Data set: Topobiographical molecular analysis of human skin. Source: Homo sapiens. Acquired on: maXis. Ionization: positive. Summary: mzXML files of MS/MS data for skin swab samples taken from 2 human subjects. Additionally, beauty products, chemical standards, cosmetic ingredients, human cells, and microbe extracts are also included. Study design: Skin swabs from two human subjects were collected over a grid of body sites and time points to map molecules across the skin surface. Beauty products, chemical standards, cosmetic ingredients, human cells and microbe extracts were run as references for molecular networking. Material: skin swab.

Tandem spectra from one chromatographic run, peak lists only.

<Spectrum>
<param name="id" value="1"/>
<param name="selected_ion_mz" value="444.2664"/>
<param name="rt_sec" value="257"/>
<mz>427.2019 392.2579 365.1599 353.1308 352.1276 322.1254 303.1217 261.1323 218.1084 217.1064 212.1003 211.0960 173.0782 155.0724 150.0611 149.0589 127.1100 105.0324</mz>
<y>0.119 0.093 0.106 0.111 0.081 0.081 0.096 0.402 0.131 0.258 0.114 0.477 0.144 0.114 0.194 1.000 0.109 0.384</y>
</Spectrum>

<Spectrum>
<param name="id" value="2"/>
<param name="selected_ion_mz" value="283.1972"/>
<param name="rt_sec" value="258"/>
<mz>265.1917 263.2128 242.1765 240.2249 217.0962 190.1267 189.1259 171.1124 149.0868 147.0791 133.0661 131.0928 129.0632 121.0650 111.0774 108.0523 107.0718 107.0488</mz>
<y>0.051 0.049 0.046 0.047 0.055 0.047 0.241 0.051 0.053 0.118 0.055 0.059 0.074 0.055 0.046 0.070 0.055 1.000</y>
</Spectrum>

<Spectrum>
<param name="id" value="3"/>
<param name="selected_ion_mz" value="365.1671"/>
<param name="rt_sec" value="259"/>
<mz>363.2151 363.1786 314.1199 292.2023 285.1386 283.1176 270.1254 250.0808 247.2089 231.1473 218.1199 205.0942 199.1328 196.1336 165.0867 155.1066 132.0210 121.1061</mz>
<y>1.000 0.727 0.509 0.455 0.527 0.618 0.546 0.473 0.455 0.527 0.509 0.491 0.491 0.473 0.455 0.473 0.491 0.455</y>
</Spectrum>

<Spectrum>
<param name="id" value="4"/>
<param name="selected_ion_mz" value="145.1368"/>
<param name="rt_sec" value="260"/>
<mz>128.9481 127.1097 127.0732 125.0953 119.0887 118.0939 118.0593 117.0910 115.0765 110.1051 109.1009 106.0088 104.0807 104.0100 103.0741 97.1004 96.9476 96.1037</mz>
<y>0.139 0.443 0.203 0.196 0.190 0.260 0.127 0.816 0.601 0.127 0.228 0.133 0.127 0.120 1.000 0.120 0.139 0.127</y>
</Spectrum>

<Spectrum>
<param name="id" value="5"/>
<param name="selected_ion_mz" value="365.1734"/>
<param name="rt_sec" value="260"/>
<mz>363.2076 347.2253 345.2024 313.2114 301.1820 285.1458 269.1088 262.1269 255.1371 245.0659 237.1960 235.0725 223.1762 219.0900 191.0709 145.0169 139.0763 123.0475</mz>
<y>1.000 0.176 0.252 0.146 0.146 0.135 0.146 0.164 0.140 0.158 0.140 0.152 0.152 0.164 0.158 0.135 0.152 0.158</y>
</Spectrum>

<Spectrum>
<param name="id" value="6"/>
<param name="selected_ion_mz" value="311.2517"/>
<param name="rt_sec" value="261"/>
<mz>294.2184 293.2109 277.2168 275.1975 260.1198 247.2028 223.1306 195.1375 193.1200 183.1056 181.1225 163.1119 153.0924 145.1032 125.0961 111.0796 107.0873 107.0492</mz>
<y>0.263 1.000 0.354 0.314 0.212 0.245 0.197 0.292 0.168 0.146 0.201 0.139 0.223 0.146 0.226 0.142 0.131 0.361</y>
</Spectrum>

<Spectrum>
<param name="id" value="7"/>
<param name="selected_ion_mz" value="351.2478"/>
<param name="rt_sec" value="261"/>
<mz>349.1946 333.1946 293.2264 290.1817 289.1786 289.0862 285.0682 277.2082 249.1103 233.0679 231.0446 217.1271 202.0956 197.0676 178.9910 177.0014 119.0813 105.0325</mz>
<y>1.000 0.864 0.838 0.757 0.675 0.649 0.675 0.784 0.675 0.649 0.649 0.892 0.675 0.675 0.649 0.675 0.702 0.649</y>
</Spectrum>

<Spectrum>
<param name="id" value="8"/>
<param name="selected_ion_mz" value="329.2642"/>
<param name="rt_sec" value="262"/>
<mz>327.1758 311.2198 295.2164 294.2129 293.2110 275.2007 195.1369 177.0941 173.1156 163.1102 158.1269 157.1206 156.1087 155.1055 149.0601 139.1103 105.0323 95.0859</mz>
<y>0.125 0.413 0.122 0.210 1.000 0.296 0.152 0.132 0.144 0.196 0.159 0.570 0.186 0.426 0.521 0.311 0.149 0.137</y>
</Spectrum>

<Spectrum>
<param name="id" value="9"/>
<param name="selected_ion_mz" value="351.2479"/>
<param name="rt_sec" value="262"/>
<mz>349.1990 343.1546 334.2990 333.7031 322.0529 301.1340 299.1682 294.1022 291.2280 291.1974 281.1608 278.0986 197.1040 157.0642 141.0814 127.1102 109.1019 107.0833</mz>
<y>1.000 0.415 0.510 0.472 0.434 0.453 0.510 0.434 0.434 0.453 0.490 0.510 0.490 0.547 0.415 0.415 0.415 0.453</y>
</Spectrum>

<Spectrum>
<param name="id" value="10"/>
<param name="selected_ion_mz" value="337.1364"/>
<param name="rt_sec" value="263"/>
<mz>303.1558 301.0684 295.3344 277.1576 260.1831 253.1530 240.1605 239.1601 228.0744 176.0689 163.0787 141.1641 139.0811 119.9160 113.0603 111.0859 105.0305 97.9704</mz>
<y>0.605 0.579 0.737 0.605 0.553 0.605 0.579 0.605 0.579 0.632 1.000 0.658 0.711 0.684 0.816 0.553 0.553 0.605</y>
</Spectrum>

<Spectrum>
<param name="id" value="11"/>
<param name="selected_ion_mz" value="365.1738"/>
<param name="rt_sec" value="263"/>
<mz>363.2158 363.1786 361.1866 323.1277 309.2095 307.1222 289.1246 282.1117 279.1573 263.1647 258.1026 223.1322 219.1785 207.1400 202.1211 189.0153 167.1062 165.0908</mz>
<y>0.915 1.000 0.489 0.532 0.681 0.553 0.489 0.511 0.489 0.511 0.617 0.511 0.596 0.553 0.553 0.489 0.532 0.553</y>
</Spectrum>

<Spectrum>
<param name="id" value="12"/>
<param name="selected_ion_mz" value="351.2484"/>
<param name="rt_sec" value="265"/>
<mz>349.1967 326.0257 292.2705 279.1705 260.2184 226.1686 208.0894 187.0910 181.0880 169.0847 168.0882 163.0406 159.0439 149.0571 139.0084 125.0673 113.0201 110.0343</mz>
<y>0.681 0.511 0.468 0.532 0.511 0.468 0.489 1.000 0.575 0.553 0.532 0.468 0.468 0.894 0.489 0.447 0.468 0.575</y>
</Spectrum>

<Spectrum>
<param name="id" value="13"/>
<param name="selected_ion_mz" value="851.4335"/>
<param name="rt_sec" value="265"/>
<mz>808.0087 717.3150 690.3351 689.3385 635.3572 619.3233 591.6606 566.2768 533.3143 519.2972 504.3096 458.2795 457.2740 435.1016 257.0209 225.8786 157.0955 154.0264</mz>
<y>0.252 0.330 0.391 1.000 0.261 0.261 0.261 0.252 0.252 0.270 0.348 0.287 0.487 0.409 0.252 0.243 0.348 0.278</y>
</Spectrum>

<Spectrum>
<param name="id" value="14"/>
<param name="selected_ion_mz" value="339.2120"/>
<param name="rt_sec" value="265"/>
<mz>337.2392 337.2002 337.1033 324.2234 311.0513 306.2115 305.2122 305.1670 278.1748 268.1940 267.1982 250.1187 249.1846 236.1195 195.0326 177.1258 123.0806 98.9746</mz>
<y>0.113 0.107 1.000 0.120 0.130 0.110 0.137 0.110 0.110 0.130 0.093 0.087 0.347 0.093 0.090 0.140 0.097 0.090</y>
</Spectrum>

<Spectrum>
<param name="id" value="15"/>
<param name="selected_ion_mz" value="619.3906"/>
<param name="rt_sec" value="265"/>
<mz>617.3665 457.2752 272.8349 261.1022 256.2358 255.2295 221.1365 212.1301 203.0509 177.1111 163.0615 146.0916 144.0772 143.0888 133.0847 124.0802 117.0909 102.0652</mz>
<y>0.421 1.000 0.327 0.383 0.458 0.355 0.533 0.495 0.907 0.664 0.337 0.458 0.327 0.364 0.991 0.430 0.523 0.458</y>
</Spectrum>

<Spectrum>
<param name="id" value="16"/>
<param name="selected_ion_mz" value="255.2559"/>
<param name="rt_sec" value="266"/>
<mz>237.2217 237.1123 235.1633 216.0956 195.1040 164.1519 164.0758 163.0750 155.0844 139.1127 137.1346 135.1189 127.1168 117.0907 113.0983 105.0329 97.0965 91.0571</mz>
<y>0.151 0.092 0.096 0.096 0.107 0.096 0.165 1.000 0.114 0.147 0.191 0.151 0.088 0.154 0.092 0.401 0.132 0.085</y>
</Spectrum>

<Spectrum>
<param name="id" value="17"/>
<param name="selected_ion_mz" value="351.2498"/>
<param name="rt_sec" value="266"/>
<mz>349.1971 318.1893 316.1709 289.1752 272.1555 239.0985 228.1103 221.1640 203.0634 183.0680 180.0566 152.9917 139.0811 139.0529 127.0361 126.0966 114.9966 105.0672</mz>
<y>1.000 0.224 0.265 0.255 0.286 0.255 0.224 0.235 0.245 0.235 0.245 0.235 0.214 0.235 0.245 0.245 0.214 0.214</y>
</Spectrum>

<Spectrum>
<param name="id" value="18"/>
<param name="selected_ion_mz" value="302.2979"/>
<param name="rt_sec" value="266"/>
<mz>284.2596 282.1617 273.1043 267.2503 267.1818 266.2478 261.1083 255.2484 245.1034 236.2368 225.1510 212.0837 197.0425 183.1730 181.0558 160.9881 131.1111 125.0961</mz>
<y>0.166 0.088 0.088 0.355 0.084 1.000 0.105 0.088 0.095 0.281 0.189 0.088 0.084 0.139 0.098 0.084 0.084 0.084</y>
</Spectrum>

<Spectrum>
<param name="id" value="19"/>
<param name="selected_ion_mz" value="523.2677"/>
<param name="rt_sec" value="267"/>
<mz>521.3486 507.5008 507.3593 504.3497 463.1899 383.1946 381.2044 311.1634 309.0765 307.1744 282.1359 266.9033 233.0807 192.0975 139.0506 133.0882 124.0784 117.0671</mz>
<y>1.000 0.259 0.206 0.188 0.323 0.171 0.194 0.182 0.171 0.171 0.247 0.171 0.159 0.200 0.165 0.176 0.294 0.200</y>
</Spectrum>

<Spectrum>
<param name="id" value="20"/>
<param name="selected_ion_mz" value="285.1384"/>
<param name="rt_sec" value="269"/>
<mz>265.2238 237.1021 221.1508 217.0813 209.1808 191.1370 181.1174 171.1074 160.0158 157.0958 143.1031 139.0084 135.0760 131.0270 125.0917 111.0775 107.0798 94.8623</mz>
<y>0.478 0.587 0.478 0.522 0.478 0.456 0.456 0.478 0.500 0.456 0.565 0.587 0.456 0.478 0.478 1.000 0.478 0.478</y>
</Spectrum>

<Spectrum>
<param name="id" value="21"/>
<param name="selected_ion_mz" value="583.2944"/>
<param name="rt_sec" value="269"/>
<mz>581.2863 580.3558 579.3489 563.3282 533.3087 524.2230 434.0626 415.2486 387.1985 267.1752 202.1352 190.1249 181.0853 168.1114 146.0917 133.0846 126.0453 102.0725</mz>
<y>0.722 0.574 0.648 0.518 0.796 0.704 0.537 0.556 0.574 0.611 0.574 0.759 0.630 0.518 0.574 0.815 0.518 1.000</y>
</Spectrum>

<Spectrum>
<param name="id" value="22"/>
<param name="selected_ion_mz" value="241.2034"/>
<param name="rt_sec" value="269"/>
<mz>239.0877 228.0984 210.1251 207.1412 191.1700 164.0777 163.0748 151.1088 145.8203 143.1079 125.0228 122.1098 108.0824 106.0356 105.0326 104.9935 104.9233 95.0812</mz>
<y>0.094 0.073 0.076 0.073 0.070 0.324 1.000 0.073 0.079 0.082 0.085 0.064 0.079 0.251 0.603 0.088 0.096 0.064</y>
</Spectrum>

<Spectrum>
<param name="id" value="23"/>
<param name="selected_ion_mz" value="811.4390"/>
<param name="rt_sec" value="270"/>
<mz>540.1225 539.1268 522.1048 521.1127 503.0998 377.0716 360.0645 359.0602 261.0610 255.2326 243.0491 234.0300 233.0289 215.0185 145.0489 117.0198 99.0083 95.0871</mz>
<y>0.143 0.567 0.118 0.317 0.253 0.472 0.171 0.559 0.129 0.104 0.551 0.180 1.000 0.326 0.160 0.110 0.121 0.096</y>
</Spectrum>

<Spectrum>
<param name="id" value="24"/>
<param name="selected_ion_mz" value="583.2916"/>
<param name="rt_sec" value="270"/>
<mz>581.3595 581.2701 580.3594 405.9900 347.6964 254.1062 228.1165 224.1280 221.1505 207.1355 175.0731 155.0894 144.0848 143.0872 133.0844 128.0587 124.0753 117.0677</mz>
<y>0.564 0.645 0.661 0.468 0.516 0.452 0.468 0.452 0.597 0.452 0.613 0.693 0.484 1.000 0.452 0.597 0.452 0.548</y>
</Spectrum>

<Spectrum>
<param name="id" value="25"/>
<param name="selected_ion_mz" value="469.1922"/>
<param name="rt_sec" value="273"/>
<mz>467.2826 435.2823 434.1245 406.2783 398.2666 343.1066 340.1078 304.1882 301.1062 261.1101 243.0749 233.0737 199.1189 195.1381 186.0527 117.0935 99.0451 98.9726</mz>
<y>0.713 0.387 0.362 0.312 0.312 0.325 0.325 0.312 0.312 1.000 0.412 0.525 0.337 0.325 0.337 0.312 0.375 0.312</y>
</Spectrum>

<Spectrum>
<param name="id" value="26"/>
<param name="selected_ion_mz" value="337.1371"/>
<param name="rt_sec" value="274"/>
<mz>335.2169 335.1851 326.6650 319.1759 307.6938 304.2021 288.7155 251.1228 249.1448 238.1556 222.0697 205.1200 200.1312 179.0734 155.1141 125.0961 125.0517 117.0677</mz>
<y>1.000 0.917 0.400 0.450 0.633 0.417 0.417 0.383 0.383 0.400 0.417 0.400 0.750 0.383 0.450 0.383 0.383 0.383</y>
</Spectrum>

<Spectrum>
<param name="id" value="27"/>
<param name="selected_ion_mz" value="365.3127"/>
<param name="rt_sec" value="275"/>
<mz>363.2127 347.2256 318.2512 314.1378 307.3174 307.2758 249.0445 247.1654 240.2257 231.1112 217.1550 212.0809 185.1319 173.1279 156.0764 139.1139 126.0565 125.0539</mz>
<y>0.733 0.556 0.622 0.600 0.733 0.778 0.733 0.600 0.912 0.578 0.556 0.556 0.556 0.578 1.000 0.578 0.533 0.600</y>
</Spectrum>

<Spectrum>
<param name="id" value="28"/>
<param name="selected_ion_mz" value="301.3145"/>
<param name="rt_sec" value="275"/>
<mz>299.1833 278.1582 274.1733 258.1122 254.1156 241.2344 241.0734 240.2327 240.0951 238.0390 237.0706 223.1348 211.1524 199.1274 187.0903 179.0842 121.1016 105.0721</mz>
<y>0.265 0.083 0.083 0.074 0.071 0.183 0.097 1.000 0.074 0.080 0.077 0.068 0.071 0.068 0.080 0.086 0.260 0.091</y>
</Spectrum>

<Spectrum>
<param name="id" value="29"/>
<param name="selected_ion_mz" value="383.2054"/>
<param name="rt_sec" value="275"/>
<mz>381.2244 381.1839 375.2226 367.2618 339.2097 330.2240 324.1508 323.1510 308.1894 263.1240 222.0076 209.1492 181.1228 178.0946 165.0882 121.1013 117.0742 105.0651</mz>
<y>0.362 0.486 0.257 0.238 0.229 0.238 0.390 1.000 0.267 0.248 0.257 0.238 0.286 0.305 0.295 0.486 0.324 0.286</y>
</Spectrum>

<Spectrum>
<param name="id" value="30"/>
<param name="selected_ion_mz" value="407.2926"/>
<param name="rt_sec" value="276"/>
<mz>405.2620 405.2309 392.2528 375.2148 373.1917 365.1398 298.1876 247.1872 245.1345 221.1138 213.1130 155.1364 155.1078 155.0819 143.1055 139.0518 121.0399 119.0922</mz>
<y>0.712 0.481 0.500 0.519 0.712 0.616 0.539 0.500 0.461 0.500 0.635 0.539 0.461 0.596 0.461 1.000 0.596 0.461</y>
</Spectrum>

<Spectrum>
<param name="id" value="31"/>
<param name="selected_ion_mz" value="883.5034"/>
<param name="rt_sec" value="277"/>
<mz>866.4111 865.4055 821.3805 777.3521 650.3126 649.3059 561.2481 434.2052 433.2065 389.1766 323.1682 261.1330 218.1075 217.1068 174.0836 173.0801 155.0699 111.0447</mz>
<y>0.513 0.671 0.155 0.232 0.320 0.472 0.351 0.218 0.983 0.264 0.337 0.206 0.143 0.404 0.148 0.610 1.000 0.324</y>
</Spectrum>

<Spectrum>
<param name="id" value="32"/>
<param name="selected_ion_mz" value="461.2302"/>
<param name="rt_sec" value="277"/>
<mz>459.2430 443.2714 423.2781 408.1429 361.1147 347.1463 342.1572 336.1593 332.1322 292.1482 291.0712 271.1102 262.1068 251.0820 217.1083 173.0795 155.0711 143.1055</mz>
<y>0.349 0.361 0.410 0.325 1.000 0.398 0.313 0.313 0.349 0.313 0.446 0.301 0.434 0.373 0.398 0.651 0.735 0.325</y>
</Spectrum>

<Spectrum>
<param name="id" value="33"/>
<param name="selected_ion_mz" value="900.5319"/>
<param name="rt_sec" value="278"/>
<mz>883.4092 865.4026 817.3329 733.3748 649.3013 608.3660 605.2852 601.2554 433.2059 412.1671 389.1804 229.0785 173.0778 155.0686 131.0847 125.0584 111.0448 105.0705</mz>
<y>0.342 0.351 0.279 0.306 0.405 0.270 0.270 0.324 0.576 0.279 0.360 0.279 0.324 1.000 0.342 0.288 0.378 0.270</y>
</Spectrum>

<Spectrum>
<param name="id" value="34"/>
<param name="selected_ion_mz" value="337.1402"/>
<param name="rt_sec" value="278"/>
<mz>335.2206 334.2083 320.2215 317.2111 312.0587 310.7955 293.1721 282.1219 278.1749 247.0779 239.1202 223.1319 200.0263 159.1061 152.0415 129.0679 107.0452 105.0672</mz>
<y>1.000 0.066 0.066 0.110 0.068 0.066 0.066 0.066 0.071 0.066 0.079 0.082 0.077 0.066 0.082 0.071 0.068 0.101</y>
</Spectrum>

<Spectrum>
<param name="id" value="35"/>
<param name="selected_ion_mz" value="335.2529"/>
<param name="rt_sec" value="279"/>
<mz>333.3109 317.2447 316.1957 279.0609 277.0981 262.0949 185.1156 183.0957 183.0384 166.0835 155.1191 153.0917 150.0624 149.0614 139.0717 106.0387 105.0733 105.0347</mz>
<y>0.456 0.404 0.404 0.404 0.386 0.404 0.421 0.702 0.438 0.421 0.421 0.438 1.000 0.737 0.421 0.474 0.491 0.649</y>
</Spectrum>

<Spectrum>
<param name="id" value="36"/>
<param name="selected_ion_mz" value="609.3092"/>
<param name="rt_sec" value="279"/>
<mz>607.3453 607.3014 578.2917 549.2299 406.4227 325.2184 269.2475 261.0980 228.1414 228.0864 227.0626 167.0921 155.0918 144.0932 144.0744 133.0868 128.0579 99.0430</mz>
<y>0.427 0.687 0.292 0.323 0.333 0.344 1.000 0.385 0.396 0.271 0.427 0.271 0.292 0.385 0.281 0.458 0.271 0.281</y>
</Spectrum>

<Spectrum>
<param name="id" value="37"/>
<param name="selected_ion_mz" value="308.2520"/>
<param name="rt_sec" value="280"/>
<mz>299.0707 293.2115 291.1964 289.1808 275.2048 273.1866 269.9558 222.1884 207.1383 205.1252 194.1091 191.1020 179.1853 161.1320 161.1076 160.1215 105.0896 105.0743</mz>
<y>0.275 0.396 1.000 0.429 0.451 0.264 0.275 0.396 0.538 0.396 0.286 0.253 0.242 0.242 0.341 0.352 0.253 0.253</y>
</Spectrum>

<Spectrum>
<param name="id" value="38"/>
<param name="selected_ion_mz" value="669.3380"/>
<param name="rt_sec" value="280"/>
<mz>667.3642 505.7083 490.2897 461.1973 452.1300 353.1968 346.7219 339.0711 337.1988 337.1055 250.1566 249.0979 221.1345 183.1165 163.0632 145.0637 141.0684 123.0432</mz>
<y>0.398 0.325 0.301 0.301 0.301 1.000 0.337 0.313 0.313 0.325 0.361 0.301 0.301 0.350 0.313 0.301 0.410 0.337</y>
</Spectrum>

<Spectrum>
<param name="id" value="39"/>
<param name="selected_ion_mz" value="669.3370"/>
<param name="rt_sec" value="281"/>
<mz>667.3680 667.3304 609.2526 602.4952 421.6548 369.2384 331.1748 266.1829 263.0842 261.1065 227.1450 187.1067 169.0996 167.0834 163.0779 154.0808 151.0781 133.0857</mz>
<y>0.857 0.403 0.857 0.429 0.390 0.390 0.519 0.376 0.442 0.415 1.000 0.390 0.429 0.519 0.376 0.558 0.415 0.493</y>
</Spectrum>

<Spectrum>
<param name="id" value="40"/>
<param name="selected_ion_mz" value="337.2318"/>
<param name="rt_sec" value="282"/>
<mz>335.2185 319.2225 304.1954 293.2062 246.1163 245.1907 223.0963 222.1558 221.9603 221.1287 221.0417 217.1199 201.1127 164.0756 159.1134 137.0905 130.0674 127.0766</mz>
<y>1.000 0.162 0.138 0.150 0.138 0.144 0.216 0.168 0.234 0.168 0.150 0.138 0.222 0.144 0.138 0.150 0.299 0.144</y>
</Spectrum>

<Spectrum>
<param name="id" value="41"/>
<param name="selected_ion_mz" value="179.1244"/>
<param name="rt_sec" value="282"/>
<mz>177.1286 170.0609 168.0857 163.9687 161.0974 159.0013 158.9587 157.0506 141.9306 123.0437 120.0859 118.9382 117.0735 112.9927 106.9650 106.0397 105.0331 97.9940</mz>
<y>0.119 0.119 0.134 0.134 0.617 0.139 0.134 0.124 0.119 1.000 0.139 0.134 0.219 0.119 0.114 0.119 0.483 0.129</y>
</Spectrum>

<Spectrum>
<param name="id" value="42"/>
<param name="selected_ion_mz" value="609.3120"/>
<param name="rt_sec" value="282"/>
<mz>607.3377 606.4081 591.8253 565.1940 469.2191 369.1964 365.1865 365.1361 351.2684 348.1971 337.1014 322.0851 317.1689 267.1526 235.1368 209.1511 167.1069 161.0967</mz>
<y>0.955 0.659 0.568 0.590 0.568 0.613 0.704 1.000 0.590 0.590 0.955 0.590 0.681 0.840 0.568 0.704 0.659 0.818</y>
</Spectrum>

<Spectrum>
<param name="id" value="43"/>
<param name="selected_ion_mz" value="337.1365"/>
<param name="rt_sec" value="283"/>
<mz>335.2186 335.1490 293.2232 293.1993 263.2035 258.0931 227.0756 219.1020 211.0803 197.0147 193.1579 177.1312 170.1517 144.0896 139.0038 130.0660 121.1012 120.9896</mz>
<y>1.000 0.234 0.193 0.172 0.152 0.166 0.207 0.152 0.166 0.179 0.248 0.172 0.152 0.152 0.269 0.152 0.152 0.159</y>
</Spectrum>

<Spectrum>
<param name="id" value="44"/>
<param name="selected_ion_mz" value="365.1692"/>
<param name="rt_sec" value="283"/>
<mz>363.2180 363.1672 357.1735 330.1856 322.1528 307.1780 259.1771 249.1010 245.1378 243.0991 224.1726 217.1580 194.1091 165.1273 163.0762 127.0385 111.1173 107.0864</mz>
<y>1.000 0.359 0.469 0.359 0.391 0.422 0.391 0.359 0.375 0.578 0.375 0.391 0.359 0.391 0.391 0.375 0.391 0.344</y>
</Spectrum>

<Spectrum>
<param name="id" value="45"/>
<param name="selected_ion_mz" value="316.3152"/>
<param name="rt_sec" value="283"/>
<mz>299.2807 298.2740 282.2679 281.2643 280.2622 271.1627 268.2598 263.2370 250.2530 164.0603 150.0632 149.0598 144.1134 143.1051 123.1160 109.1027 105.0336 97.1005</mz>
<y>0.077 0.126 0.101 0.271 0.773 0.115 0.066 0.108 0.256 0.062 0.372 1.000 0.070 0.152 0.081 0.090 0.308 0.097</y>
</Spectrum>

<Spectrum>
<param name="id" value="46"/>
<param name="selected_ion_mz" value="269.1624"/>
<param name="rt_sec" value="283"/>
<mz>267.1572 252.1702 249.1433 248.1261 247.0873 235.1734 224.1786 223.1230 222.0462 211.1525 209.1152 181.1122 176.0901 153.1247 149.0579 139.0038 129.0928 107.0843</mz>
<y>0.860 0.512 0.674 0.512 0.604 0.512 0.535 0.628 0.535 0.512 0.512 0.628 0.628 1.000 0.558 0.558 0.512 0.512</y>
</Spectrum>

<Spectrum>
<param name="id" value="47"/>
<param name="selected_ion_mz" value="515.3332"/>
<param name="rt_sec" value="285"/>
<mz>513.2914 480.3032 479.3042 463.3348 461.3253 441.7100 309.2061 305.1602 290.1432 289.1483 287.2446 270.1375 269.1350 261.1162 239.1602 159.1151 149.0943 133.0987</mz>
<y>0.055 0.055 0.055 0.070 0.095 0.051 0.066 0.047 0.051 0.049 0.055 0.161 1.000 0.068 0.055 0.049 0.078 0.055</y>
</Spectrum>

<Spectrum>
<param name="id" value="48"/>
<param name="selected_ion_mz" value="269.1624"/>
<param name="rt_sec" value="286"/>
<mz>267.1572 260.1524 251.1973 249.1786 249.1438 247.1404 229.1116 225.2247 216.0898 207.1370 187.0740 133.1020 127.1169 122.0988 121.0968 119.0618 113.0932 107.0822</mz>
<y>1.000 0.785 0.804 0.549 0.608 0.569 0.529 0.608 0.608 0.490 0.529 0.569 0.470 0.470 0.785 0.490 0.765 0.785</y>
</Spectrum>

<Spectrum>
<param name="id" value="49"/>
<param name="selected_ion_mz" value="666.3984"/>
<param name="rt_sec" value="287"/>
<mz>664.3881 664.3175 651.3151 650.3088 649.3049 587.2595 527.2493 365.1535 287.1660 265.1658 217.1061 173.0840 155.0712 146.0941 127.0737 113.0591 111.0446 106.0723</mz>
<y>0.081 0.074 0.118 0.445 1.000 0.057 0.081 0.062 0.060 0.062 0.125 0.136 0.688 0.095 0.069 0.072 0.226 0.078</y>
</Spectrum>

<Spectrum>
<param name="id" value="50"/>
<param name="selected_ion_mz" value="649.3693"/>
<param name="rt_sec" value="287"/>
<mz>647.3987 647.2725 605.2765 482.6764 338.1013 337.2319 337.1055 183.1164 173.0810 164.0806 156.0739 155.0705 146.1013 133.0696 128.0750 119.0847 111.0448 102.0604</mz>
<y>0.271 0.222 0.292 0.208 0.452 0.243 1.000 0.215 0.431 0.188 0.549 0.882 0.201 0.208 0.188 0.340 0.452 0.194</y>
</Spectrum>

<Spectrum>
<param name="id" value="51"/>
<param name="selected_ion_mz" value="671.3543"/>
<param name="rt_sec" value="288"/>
<mz>669.2706 651.3268 650.3170 615.3810 531.1494 520.1541 369.1698 344.1535 343.1574 264.0848 261.1071 245.1471 243.1091 185.1307 157.1015 124.0797 121.0728 109.1010</mz>
<y>1.000 0.110 0.123 0.095 0.089 0.095 0.117 0.083 0.089 0.095 0.132 0.083 0.083 0.083 0.123 0.138 0.083 0.083</y>
</Spectrum>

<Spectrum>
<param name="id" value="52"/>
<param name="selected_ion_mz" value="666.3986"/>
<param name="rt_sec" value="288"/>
<mz>664.3448 650.3141 649.3096 632.3188 587.2645 583.2321 529.2539 527.2466 467.2280 429.1883 407.2160 381.8920 349.1987 321.1963 227.1418 217.1029 155.0709 127.0754</mz>
<y>0.196 0.337 1.000 0.152 0.185 0.207 0.201 0.190 0.359 0.152 0.190 0.174 0.288 0.179 0.158 0.293 0.484 0.277</y>
</Spectrum>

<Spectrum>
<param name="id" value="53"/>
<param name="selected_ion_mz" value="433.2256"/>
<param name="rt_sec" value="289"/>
<mz>431.2798 431.2339 431.2213 377.1316 376.2248 310.1123 244.0991 237.2208 237.0279 222.1677 198.1075 177.0931 153.0262 149.0919 121.1012 119.0206 107.0843 106.0723</mz>
<y>0.764 0.941 0.911 0.706 0.764 0.823 0.764 1.000 0.706 0.706 0.735 0.882 0.706 0.823 0.853 0.706 0.706 0.706</y>
</Spectrum>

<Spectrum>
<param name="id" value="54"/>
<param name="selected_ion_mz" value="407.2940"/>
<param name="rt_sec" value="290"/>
<mz>405.3073 405.2657 405.2225 390.2431 389.2450 389.1690 304.1224 291.1159 281.1774 225.1053 186.0664 177.0888 155.1042 123.0828 121.0381 115.0734 101.0605 99.0795</mz>
<y>0.284 0.284 0.330 0.398 1.000 0.273 0.307 0.261 0.261 0.250 0.273 0.398 0.284 0.296 0.534 0.250 0.250 0.273</y>
</Spectrum>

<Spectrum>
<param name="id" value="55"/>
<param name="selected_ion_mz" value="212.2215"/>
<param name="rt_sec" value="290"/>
<mz>209.0917 202.1013 200.2288 196.1783 192.0944 175.1125 156.0888 153.0237 150.0593 149.0589 138.0606 133.0833 117.9924 110.0614 107.0822 105.0336 97.1044 85.8903</mz>
<y>0.305 0.211 0.326 0.232 0.221 0.284 0.284 0.221 0.390 1.000 0.284 0.242 0.232 0.221 0.232 0.779 0.242 0.211</y>
</Spectrum>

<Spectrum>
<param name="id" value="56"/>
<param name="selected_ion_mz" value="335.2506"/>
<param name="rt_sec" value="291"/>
<mz>333.2037 328.1581 319.2233 319.1874 318.2235 297.2013 296.2577 259.1738 187.1474 181.1549 167.0792 151.1112 151.0648 150.0625 149.0602 127.1101 108.0473 105.0354</mz>
<y>1.000 0.171 0.247 0.178 0.164 0.164 0.171 0.164 0.158 0.185 0.178 0.158 0.171 0.329 0.267 0.164 0.178 0.260</y>
</Spectrum>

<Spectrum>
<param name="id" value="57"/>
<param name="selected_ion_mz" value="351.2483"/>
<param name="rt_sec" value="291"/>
<mz>349.1975 349.1598 340.1813 317.1723 291.1145 279.1273 221.1226 197.1347 191.1150 187.0658 169.0692 163.0736 155.0745 151.9900 151.0951 145.0619 139.0717 134.0991</mz>
<y>1.000 0.372 0.314 0.302 0.302 0.291 0.256 0.256 0.349 0.256 0.337 0.279 0.279 0.268 0.256 0.244 0.256 0.279</y>
</Spectrum>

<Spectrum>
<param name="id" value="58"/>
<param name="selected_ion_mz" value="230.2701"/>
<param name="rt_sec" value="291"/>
<mz>228.2636 212.1012 210.0819 209.0625 206.8866 199.0966 188.0107 167.1461 155.0671 150.0962 149.1307 149.0592 130.9792 127.0755 105.0333 101.9701 97.9674 97.1122</mz>
<y>0.339 0.420 0.403 0.420 0.420 0.339 0.387 0.468 0.339 0.355 0.355 1.000 0.387 0.436 0.565 0.371 0.355 0.339</y>
</Spectrum>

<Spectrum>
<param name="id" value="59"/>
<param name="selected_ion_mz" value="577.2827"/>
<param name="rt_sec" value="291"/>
<mz>574.3752 557.3697 390.2093 381.1840 365.1328 363.2263 346.0188 338.1086 337.1047 326.6939 305.1740 261.1101 243.1009 236.1450 197.0957 159.1041 137.0998 133.0857</mz>
<y>0.179 0.151 0.133 0.179 0.339 0.188 0.138 0.239 1.000 0.142 0.151 0.252 0.138 0.138 0.133 0.133 0.138 0.197</y>
</Spectrum>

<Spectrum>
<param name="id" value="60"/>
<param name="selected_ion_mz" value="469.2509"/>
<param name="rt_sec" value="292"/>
<mz>467.2614 467.1833 450.2905 448.3289 435.2594 410.1897 409.1798 372.4010 275.1475 263.1332 262.1079 261.1090 233.0772 219.1374 217.1580 175.1126 163.0755 147.1166</mz>
<y>0.279 0.164 0.236 0.188 0.152 0.200 1.000 0.158 0.303 0.158 0.212 0.570 0.388 0.152 0.152 0.176 0.503 0.412</y>
</Spectrum>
